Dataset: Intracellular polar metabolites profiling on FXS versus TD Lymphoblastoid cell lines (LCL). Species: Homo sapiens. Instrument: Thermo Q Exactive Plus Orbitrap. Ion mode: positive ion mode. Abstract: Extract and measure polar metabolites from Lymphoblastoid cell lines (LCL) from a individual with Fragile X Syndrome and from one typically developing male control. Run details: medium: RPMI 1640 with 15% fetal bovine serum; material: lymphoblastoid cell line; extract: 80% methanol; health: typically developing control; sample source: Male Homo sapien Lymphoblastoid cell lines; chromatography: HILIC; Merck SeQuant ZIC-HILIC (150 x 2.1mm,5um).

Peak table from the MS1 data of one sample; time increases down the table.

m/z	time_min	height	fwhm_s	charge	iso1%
137.065	0.12	4.2e4	35	-	-
219.186	0.15	2.3e4	7	-	-
156.077	0.17	2.3e4	12	-	-
87.056	0.20	3.2e4	9	-	-
290.165	0.20	3.0e4	23	-	-
200.165	0.20	2.5e4	7	-	-
244.098	0.22	1.4e5	6	-	-
104.118	0.22	7.2e4	25	-	-
207.018	0.22	4.8e4	20	-	-
193.002	0.22	4.0e4	22	-	-
86.105	0.22	2.8e4	29	-	-
182.118	0.22	2.7e4	15	-	-
119.086	0.24	9.4e4	13	-	-
213.123	0.24	2.5e4	13	-	-
140.034	0.27	4.0e4	19	-	-
154.990	0.27	3.9e4	23	-	-
98.072	0.29	2.5e5	15	-	-
163.098	0.29	4.1e4	20	-	-
154.098	0.29	3.5e4	15	-	-
153.102	0.32	4.0e4	44	-	-
271.152	0.32	3.5e4	31	-	-
113.060	0.32	2.9e4	22	-	-
198.185	0.32	2.6e4	16	-	-
232.040	0.34	3.6e4	17	-	-
443.334	0.34	3.6e4	12	-	-
186.149	0.34	3.3e4	19	-	-
176.107	0.34	2.7e4	10	-	-
223.181	0.37	3.9e4	17	-	-
215.089	0.37	3.8e4	44	-	-
134.071	0.37	3.4e4	13	-	-
349.183	0.37	3.2e4	16	-	-
134.118	0.37	3.1e4	64	-	-
198.149	0.37	2.7e4	22	-	-
126.103	0.37	2.6e4	20	-	-
230.175	0.37	2.5e4	20	-	-
105.070	0.37	2.2e4	10	-	-
203.184	0.37	2.0e4	17	-	-
342.337	0.39	2.9e5	9	-	-
104.111	0.39	2.3e5	22	-	-
370.368	0.39	7.7e4	9	-	-
356.316	0.39	6.9e4	6	-	-
104.121	0.39	4.6e4	25	-	-
149.107	0.39	4.0e4	17	-	-
116.119	0.39	3.9e4	20	-	-
179.118	0.39	3.8e4	23	-	-
192.102	0.39	3.0e4	20	-	-
203.062	0.39	2.8e4	16	-	-
848.769	0.39	2.7e4	9	-	-
211.169	0.39	2.5e4	33	-	-
368.352	0.41	4.7e4	10	-	-
365.157	0.41	3.8e4	19	-	-
235.913	0.41	3.7e4	12	-	-
130.164	0.41	3.2e4	51	-	-
244.098	0.41	3.1e4	9	-	-
242.175	0.41	3.0e4	16	-	-
182.048	0.41	2.9e4	7	-	-
220.061	0.41	2.8e4	10	-	-
487.360	0.41	2.6e4	10	-	-
164.071	0.41	2.2e4	7	-	-
188.005	0.44	3.2e4	66	-	-
87.056	0.44	3.1e4	17	-	-
436.342	0.44	2.6e4	15	-	-
82.066	0.49	2.2e4	10	-	-
125.082	0.54	4.1e4	52	-	-
235.181	0.54	3.8e4	25	-	-
89.108	0.54	3.5e4	17	-	-
132.081	0.54	3.5e4	52	-	-
105.070	0.54	3.1e4	12	-	-
159.157	0.54	2.9e4	9	-	-
199.176	0.54	2.7e4	15	-	-
120.064	0.56	2.7e4	15	-	-
203.223	0.56	2.5e4	6	-	-
171.157	0.56	2.3e4	15	-	-
200.201	0.58	3.9e4	86	-	-
195.138	0.58	3.3e4	50	-	-
235.169	0.58	2.9e4	10	-	-
214.253	0.58	2.4e4	19	-	-
107.086	0.58	2.2e4	12	-	-
145.986	0.61	2.6e5	22	-	-
103.955	0.61	1.3e5	13	-	-
105.954	0.61	6.1e4	29	-	-
145.979	0.61	4.6e4	7	-	-
105.045	0.61	3.9e4	29	-	-
140.034	0.61	3.8e4	17	-	-
119.086	0.66	8.9e4	22	-	-
233.915	0.66	4.3e4	57	-	-
140.143	0.66	3.8e4	12	-	-
148.087	0.66	3.5e4	22	-	-
162.113	0.66	3.3e4	9	-	-
218.154	0.66	2.7e4	16	-	-
164.093	0.66	2.5e4	13	-	-
342.336	0.68	1.8e5	6	-	-
356.315	0.68	4.1e4	13	-	-
256.263	0.68	3.1e4	16	-	-
212.128	0.68	2.3e4	17	-	-
130.164	0.71	5.1e4	33	-	-
235.913	0.71	4.8e4	26	-	-
309.227	0.71	3.7e4	19	-	-
388.254	0.71	3.6e4	51	-	-
290.269	0.71	3.2e4	35	-	-
167.082	0.71	3.1e4	25	-	-
148.090	0.71	3.1e4	38	-	-
166.098	0.71	3.1e4	54	-	-
86.105	0.71	3.0e4	10	-	-
127.050	0.71	2.9e4	31	-	-
102.067	0.71	2.8e4	22	-	-
170.154	0.71	2.7e4	26	-	-
86.094	0.73	7.8e4	23	-	-
121.076	0.73	4.1e4	23	-	-
147.092	0.73	3.8e4	60	-	-
113.060	0.73	3.7e4	73	-	-
108.058	0.73	3.6e4	38	-	-
184.920	0.73	3.5e4	25	-	-
183.113	0.73	3.4e4	22	-	-
202.108	0.73	2.8e4	36	-	-
164.070	0.73	2.8e4	17	-	-
185.111	0.73	2.8e4	22	-	-
190.159	0.73	2.8e4	28	-	-
134.071	0.73	2.7e4	32	-	-
188.107	0.73	2.7e4	19	-	-
105.044	0.73	2.7e4	13	-	-
98.080	0.73	2.7e4	10	-	-
550.628	0.73	2.4e4	26	-	-
150.103	0.73	2.3e4	9	-	-
163.087	0.73	2.3e4	9	-	-
130.154	0.75	4.6e4	33	-	-
232.040	0.75	3.6e4	15	-	-
264.196	0.75	2.8e4	17	-	-
353.207	0.75	2.4e4	19	-	-
443.334	0.78	2.8e4	16	-	-
184.170	0.78	2.7e4	16	-	-
117.066	0.78	2.6e4	23	-	-
116.053	0.80	3.2e4	61	-	-
186.149	0.80	3.0e4	54	-	-
138.128	0.80	2.6e4	13	-	-
377.229	0.80	2.5e4	16	-	-
145.097	0.83	4.7e4	102	-	-
112.040	0.83	3.8e4	10	-	-
124.112	0.83	3.6e4	93	-	-
189.139	0.83	2.8e4	15	-	-
432.280	0.83	2.7e4	20	-	-
138.103	0.83	2.7e4	19	-	-
256.059	0.83	2.5e4	16	-	-
119.086	0.85	9.0e4	6	-	-
848.769	0.85	3.5e4	39	-	-
393.298	0.85	3.1e4	25	-	-
231.149	0.85	2.8e4	36	-	-
123.081	0.85	2.4e4	9	-	-
229.236	0.85	2.1e4	10	-	-
192.102	0.85	2.1e4	19	-	-
218.108	0.88	4.0e4	19	-	-
105.045	0.88	3.7e4	39	-	-
130.155	0.88	3.7e4	19	-	-
204.051	0.88	3.3e4	17	-	-
199.170	0.88	2.9e4	25	-	-
150.055	0.88	2.8e4	9	-	-
182.118	0.88	2.7e4	61	-	-
167.154	0.88	2.7e4	10	-	-
154.098	0.88	2.6e4	32	-	-
160.076	0.88	2.5e4	9	-	-
87.056	0.90	2.8e4	15	-	-
206.118	0.90	2.3e4	22	-	-
169.122	0.92	3.6e4	82	-	-
133.086	0.92	3.0e4	47	-	-
203.062	0.92	2.5e4	7	-	-
290.269	0.92	2.3e4	15	-	-
135.081	0.92	2.2e4	12	-	-
141.051	0.92	2.1e4	10	-	-
181.026	0.95	4.7e4	41	-	-
155.107	0.95	3.4e4	38	-	-
176.107	0.95	2.6e4	9	-	-
119.086	0.97	8.8e4	9	-	-
117.074	0.97	3.8e4	76	-	-
70.066	0.97	3.0e4	9	-	-
290.884	0.97	2.5e4	20	-	-
353.207	0.97	2.3e4	15	-	-
160.116	1.02	3.1e4	51	-	-
178.086	1.02	3.0e4	48	-	-
261.221	1.02	2.0e4	13	-	-
168.102	1.05	3.7e4	50	-	-
185.111	1.05	3.5e4	10	-	-
121.076	1.05	3.5e4	17	-	-
256.263	1.05	3.1e4	51	-	-
201.164	1.05	3.1e4	45	-	-
119.086	1.07	8.7e4	7	-	-
876.800	1.07	2.9e4	22	-	-
135.117	1.07	2.5e4	47	-	-
445.161	1.07	2.1e4	13	-	-
174.112	1.09	3.4e4	67	-	-
223.181	1.09	2.6e4	19	-	-
82.066	1.09	2.5e4	10	-	-
160.076	1.09	2.3e4	9	-	-
878.814	1.12	1.8e4	15	-	-
159.157	1.14	3.1e4	70	-	-
824.768	1.14	2.6e4	16	-	-
132.166	1.14	2.5e4	15	-	-
182.085	1.17	9.9e4	16	-	-
94.930	1.17	3.7e4	23	-	-
436.342	1.17	3.5e4	16	-	-
161.132	1.17	2.9e4	17	-	-
